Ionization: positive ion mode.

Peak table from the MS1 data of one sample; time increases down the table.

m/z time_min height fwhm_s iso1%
154.994 0.08 7.7e0 4 -
142.959 0.09 1.2e1 4 -
195.915 0.10 8.1e0 3 -
129.046 0.11 5.1e0 4 -
135.949 0.12 1.0e1 5 -
159.965 0.13 1.0e1 3 -
115.965 0.14 1.1e1 4 -
140.991 0.14 7.1e0 3 -
106.998 0.15 6.1e0 3 -
258.880 0.16 1.4e1 8 -
159.969 0.16 1.1e1 4 -
118.950 0.17 1.1e1 7 -
236.936 0.17 6.1e0 9 -
135.943 0.19 9.1e0 5 -
111.038 0.19 8.1e0 4 -
100.937 0.20 6.1e0 3 -
141.000 0.23 6.1e0 4 -
143.962 0.25 2.2e1 16 -
139.963 0.26 8.1e0 5 -
145.933 0.27 2.6e1 14 -
117.939 0.29 2.1e1 5 -
158.004 0.29 5.5e0 3 -
111.967 0.31 6.4e0 4 -
100.939 0.35 9.8e0 4 -
186.960 0.36 2.6e1 4 -
111.030 0.37 8.1e0 4 -
102.092 0.37 7.0e0 5 -
159.967 0.39 1.1e1 6 -
258.875 0.39 1.1e1 7 -
102.018 0.39 6.1e0 7 -
157.998 0.40 1.0e1 5 -
139.025 0.40 9.1e0 4 -
112.960 0.41 1.3e1 4 -
182.960 0.42 9.1e0 7 -
186.956 0.43 2.4e1 5 -
130.971 0.46 4.5e1 32 -
101.969 0.46 6.1e0 7 -
142.961 0.47 1.1e1 4 -
141.002 0.47 5.2e0 7 -
117.938 0.50 2.6e1 8 -
139.030 0.50 1.0e1 3 -
128.957 0.52 4.5e1 12 -
111.036 0.53 8.9e0 6 -
145.934 0.54 2.6e1 8 -
258.880 0.55 1.0e1 3 -
118.943 0.56 1.2e1 3 -
115.973 0.57 6.1e0 4 -
118.948 0.58 1.3e1 6 -
102.095 0.58 6.1e0 9 -
139.975 0.58 1.0e1 7 -
159.969 0.58 1.0e1 2 -
111.977 0.61 9.1e0 4 -
111.043 0.62 5.1e0 4 -
146.169 0.68 3.5e1 4 -
134.998 0.69 8.1e0 3 -
269.939 0.70 5.1e1 4 -
301.880 0.70 4.5e1 4 -
786.728 0.70 4.4e1 4 -
133.003 0.70 4.1e1 4 -
116.990 0.70 3.0e1 4 -
156.017 0.70 2.2e1 4 -
636.759 0.70 1.3e1 2 -
244.946 0.70 1.2e1 4 -
526.861 0.71 5.5e1 3 -
256.931 0.71 5.3e1 3 -
481.823 0.71 4.4e1 4 -
756.785 0.71 3.5e1 3 -
123.048 0.71 3.4e1 5 -
757.756 0.71 2.8e1 3 -
866.761 0.71 1.1e1 3 -
525.870 0.72 5.5e1 4 -
105.010 0.72 4.1e1 3 -
327.883 0.72 3.9e1 2 -
130.024 0.72 3.0e1 4 -
226.979 0.72 2.8e1 4 -
265.923 0.72 2.6e1 4 -
900.714 0.72 2.4e1 4 -
682.777 0.72 1.9e1 3 -
151.952 0.73 2.4e1 3 -
149.957 0.73 2.3e1 4 -
115.992 0.74 3.3e1 4 -
1418.222 0.77 5.3e1 2 -
1285.282 0.78 4.3e1 2 -
1098.382 0.79 5.7e1 3 -
914.509 0.80 5.0e1 4 -
1455.178 0.80 4.1e1 2 -
120.068 0.85 5.0e1 3 -
366.863 0.88 2.3e1 4 -
513.089 0.90 3.4e1 3 -
1067.235 0.94 4.1e1 2 -
115.042 0.94 3.9e1 4 -
134.049 0.94 3.7e1 7 -
1080.178 0.95 5.6e1 3 -
133.065 0.95 5.5e1 6 -
713.135 0.95 5.0e1 3 -
883.687 0.95 5.0e1 2 -
161.092 0.95 3.9e1 3 -
526.126 0.95 2.6e1 3 -
686.204 0.96 3.8e1 3 -
152.058 0.96 3.1e1 2 -
